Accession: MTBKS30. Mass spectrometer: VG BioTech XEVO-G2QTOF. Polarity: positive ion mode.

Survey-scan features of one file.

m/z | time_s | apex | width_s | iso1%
143.958 | 31 | 3.3e2 | 1 | -
159.966 | 31 | 3.4e2 | 4 | 17
182.982 | 31 | 3.5e2 | 1 | -
163.941 | 31 | 3.8e2 | 4 | -
113.964 | 34 | 4.2e2 | 3 | -
143.958 | 34 | 3.9e2 | 1 | -
182.989 | 35 | 3.2e2 | 1 | -
163.938 | 35 | 3.1e2 | 1 | -
159.969 | 35 | 3.1e2 | 1 | -
182.985 | 36 | 3.7e2 | 3 | -
143.959 | 36 | 3.9e2 | 3 | -
113.961 | 36 | 4.2e2 | 1 | -
182.982 | 37 | 3.3e2 | 2 | -
159.969 | 38 | 3.5e2 | 1 | -
143.959 | 39 | 3.4e2 | 1 | -
117.932 | 39 | 3.1e2 | 1 | -
163.941 | 39 | 3.8e2 | 2 | -
158.002 | 39 | 4.8e2 | 1 | -
113.963 | 39 | 4.2e2 | 1 | -
186.956 | 40 | 7.1e2 | 2 | 12
118.943 | 41 | 3.1e2 | 1 | -
159.965 | 41 | 3.2e2 | 2 | -
241.996 | 42 | 3.6e2 | 0 | -
203.919 | 42 | 3.1e2 | 1 | -
73.528 | 43 | 3.8e2 | 1 | -
82.539 | 43 | 3.8e2 | 1 | -
356.932 | 43 | 3.9e2 | 0 | -
385.924 | 43 | 7.5e2 | 0 | -
612.894 | 43 | 4.1e2 | 1 | -
452.907 | 43 | 6.9e2 | 3 | -
204.967 | 43 | 5.3e2 | 1 | -
470.923 | 43 | 3.9e2 | 1 | -
297.944 | 43 | 3.8e2 | 3 | -
614.881 | 43 | 3.5e2 | 1 | -
244.001 | 44 | 5.7e2 | 2 | -
525.910 | 44 | 5.2e2 | 1 | -
272.943 | 44 | 3.8e2 | 3 | -
468.918 | 44 | 3.6e2 | 1 | -
414.870 | 44 | 3.5e2 | 2 | -
243.996 | 44 | 5.7e2 | 1 | 26
528.905 | 44 | 4.7e2 | 2 | -
611.900 | 44 | 4.7e2 | 1 | -
698.867 | 44 | 3.5e2 | 0 | -
499.902 | 44 | 3.1e2 | 1 | -
271.946 | 44 | 8.4e2 | 3 | -
242.998 | 44 | 6.7e2 | 1 | -
157.017 | 44 | 5.4e2 | 1 | -
227.985 | 44 | 5.1e2 | 1 | -
614.891 | 44 | 4.2e2 | 1 | -
754.867 | 44 | 4.1e2 | 1 | -
242.948 | 44 | 3.4e2 | 1 | -
314.955 | 44 | 7.6e2 | 4 | -
527.906 | 44 | 5.2e2 | 1 | -
413.922 | 44 | 5.0e2 | 2 | -
316.953 | 44 | 4.3e2 | 2 | -
158.011 | 44 | 4.2e2 | 2 | -
100.025 | 44 | 3.7e2 | 1 | -
219.984 | 44 | 7.4e2 | 3 | -
583.898 | 44 | 7.3e2 | 1 | -
220.983 | 44 | 5.4e2 | 2 | -
499.909 | 44 | 4.1e2 | 1 | -
127.023 | 44 | 3.7e2 | 1 | -
95.043 | 44 | 3.3e2 | 1 | -
869.825 | 44 | 3.1e2 | 2 | -
613.903 | 44 | 3.1e2 | 1 | -
87.993 | 44 | 8.4e2 | 3 | -
298.945 | 44 | 5.8e2 | 1 | -
423.960 | 44 | 3.3e2 | 2 | -
450.904 | 45 | 7.0e2 | 3 | -
611.889 | 45 | 6.5e2 | 3 | -
470.911 | 45 | 4.9e2 | 1 | -
287.960 | 45 | 5.6e2 | 4 | -
316.949 | 45 | 3.9e2 | 2 | -
140.961 | 45 | 3.7e2 | 2 | -
643.885 | 45 | 7.8e2 | 2 | -
582.895 | 45 | 6.5e2 | 1 | -
497.905 | 45 | 6.1e2 | 2 | -
585.888 | 45 | 5.0e2 | 1 | 52
100.022 | 45 | 4.5e2 | 1 | -
755.863 | 45 | 3.8e2 | 3 | -
355.930 | 45 | 3.6e2 | 1 | -
699.880 | 45 | 3.4e2 | 1 | -
298.939 | 45 | 6.3e2 | 2 | -
157.014 | 45 | 6.0e2 | 3 | -
243.998 | 45 | 5.4e2 | 1 | -
453.902 | 45 | 5.2e2 | 2 | -
468.907 | 45 | 4.2e2 | 1 | -
160.993 | 45 | 3.7e2 | 1 | -
538.886 | 45 | 3.7e2 | 1 | -
272.940 | 45 | 3.6e2 | 2 | -
525.901 | 45 | 8.3e2 | 2 | -
610.886 | 45 | 7.8e2 | 3 | -
498.907 | 45 | 7.5e2 | 2 | -
297.941 | 45 | 4.9e2 | 1 | -
470.914 | 45 | 4.6e2 | 1 | -
337.971 | 45 | 4.3e2 | 2 | -
868.836 | 45 | 3.9e2 | 2 | -
288.957 | 45 | 6.2e2 | 1 | -
66.019 | 45 | 5.6e2 | 2 | -
240.953 | 45 | 4.8e2 | 3 | -
499.905 | 45 | 4.5e2 | 1 | -
500.909 | 45 | 3.7e2 | 1 | -
94.044 | 45 | 7.9e2 | 4 | -
584.891 | 45 | 7.0e2 | 3 | -
413.869 | 45 | 6.8e2 | 4 | 43
106.004 | 45 | 5.7e2 | 3 | -
582.899 | 45 | 5.1e2 | 1 | -
527.892 | 45 | 3.2e2 | 1 | -
356.929 | 45 | 7.6e2 | 1 | -
204.969 | 45 | 7.4e2 | 1 | -
243.002 | 45 | 6.5e2 | 2 | -
527.900 | 45 | 5.8e2 | 3 | -
585.908 | 45 | 3.7e2 | 1 | -
354.934 | 45 | 8.2e2 | 3 | -
107.000 | 45 | 6.2e2 | 2 | -
227.984 | 46 | 5.5e2 | 1 | -
186.956 | 46 | 5.2e2 | 3 | -
452.890 | 46 | 3.3e2 | 1 | -
265.015 | 46 | 7.7e2 | 3 | -
496.913 | 46 | 7.2e2 | 1 | -
158.012 | 46 | 5.4e2 | 2 | -
498.920 | 46 | 5.3e2 | 1 | -
613.892 | 46 | 4.9e2 | 1 | -
413.929 | 46 | 4.2e2 | 1 | -
228.970 | 46 | 3.8e2 | 1 | -
697.878 | 46 | 3.2e2 | 1 | -
614.888 | 46 | 3.2e2 | 1 | -
582.887 | 46 | 4.4e2 | 1 | -
726.871 | 46 | 4.2e2 | 1 | 39
288.954 | 46 | 4.5e2 | 2 | -
410.933 | 46 | 5.8e2 | 1 | -
415.878 | 46 | 4.0e2 | 1 | -
411.916 | 46 | 5.2e2 | 1 | -
125.987 | 46 | 3.7e2 | 1 | -
450.897 | 46 | 7.6e2 | 1 | -
611.903 | 46 | 3.9e2 | 2 | -
204.968 | 46 | 3.7e2 | 1 | -
496.921 | 46 | 3.4e2 | 1 | -
242.953 | 46 | 3.2e2 | 1 | -
385.935 | 46 | 5.5e2 | 1 | -
141.959 | 46 | 3.2e2 | 3 | -
203.969 | 47 | 7.8e2 | 1 | -
496.907 | 47 | 4.0e2 | 1 | -
355.934 | 47 | 3.1e2 | 0 | -
198.940 | 47 | 4.6e2 | 2 | -
216.950 | 47 | 3.5e2 | 1 | -
115.992 | 47 | 4.6e2 | 1 | -
146.164 | 47 | 6.9e2 | 1 | -
266.926 | 47 | 3.3e2 | 1 | -
604.789 | 47 | 3.5e2 | 1 | -
237.902 | 47 | 5.2e2 | 1 | -
688.730 | 47 | 3.5e2 | 1 | -
324.862 | 47 | 8.5e2 | 1 | -
602.771 | 47 | 5.4e2 | 1 | -
686.721 | 47 | 4.1e2 | 1 | 39
522.800 | 47 | 3.6e2 | 1 | -
604.760 | 47 | 3.4e2 | 1 | -
406.855 | 47 | 3.2e2 | 1 | -
492.779 | 48 | 3.1e2 | 1 | -
658.710 | 48 | 5.6e2 | 1 | 23
574.754 | 48 | 4.9e2 | 1 | -
336.839 | 48 | 4.2e2 | 1 | -
112.003 | 48 | 3.4e2 | 1 | -
908.599 | 48 | 3.3e2 | 1 | -
492.789 | 48 | 3.4e2 | 1 | -
489.780 | 48 | 3.2e2 | 1 | -
210.881 | 48 | 3.6e2 | 0 | -
740.671 | 48 | 7.6e2 | 1 | 26
572.745 | 48 | 7.3e2 | 2 | -
908.589 | 48 | 3.3e2 | 1 | -
824.648 | 48 | 3.1e2 | 1 | -
740.683 | 48 | 4.9e2 | 1 | -
879.563 | 48 | 3.2e2 | 1 | -
880.583 | 49 | 8.0e2 | 1 | -
442.796 | 49 | 4.7e2 | 2 | -
1148.469 | 49 | 3.4e2 | 1 | -
1257.412 | 49 | 3.4e2 | 1 | -
694.681 | 49 | 3.2e2 | 2 | -
1258.384 | 49 | 3.1e2 | 1 | -
1007.499 | 49 | 3.6e2 | 1 | 70
545.740 | 49 | 5.0e2 | 1 | -
796.591 | 49 | 4.9e2 | 1 | -
965.552 | 49 | 4.5e2 | 1 | -
1214.394 | 49 | 3.7e2 | 1 | -
1006.518 | 49 | 8.0e2 | 1 | 38
1046.520 | 49 | 6.9e2 | 1 | -
1468.312 | 49 | 4.1e2 | 1 | 62
1302.369 | 49 | 3.9e2 | 2 | -
922.573 | 49 | 3.9e2 | 1 | -
1343.370 | 49 | 3.8e2 | 1 | 50
1215.449 | 49 | 3.6e2 | 2 | -
1089.503 | 49 | 3.5e2 | 1 | -
1134.451 | 49 | 5.8e2 | 1 | -
1090.499 | 49 | 5.1e2 | 1 | 69
1298.368 | 49 | 4.2e2 | 1 | 74
879.579 | 49 | 4.0e2 | 1 | -
1173.430 | 49 | 4.0e2 | 1 | -
1130.424 | 49 | 3.5e2 | 1 | -
274.872 | 49 | 8.8e2 | 1 | -
1130.454 | 49 | 8.6e2 | 1 | 62
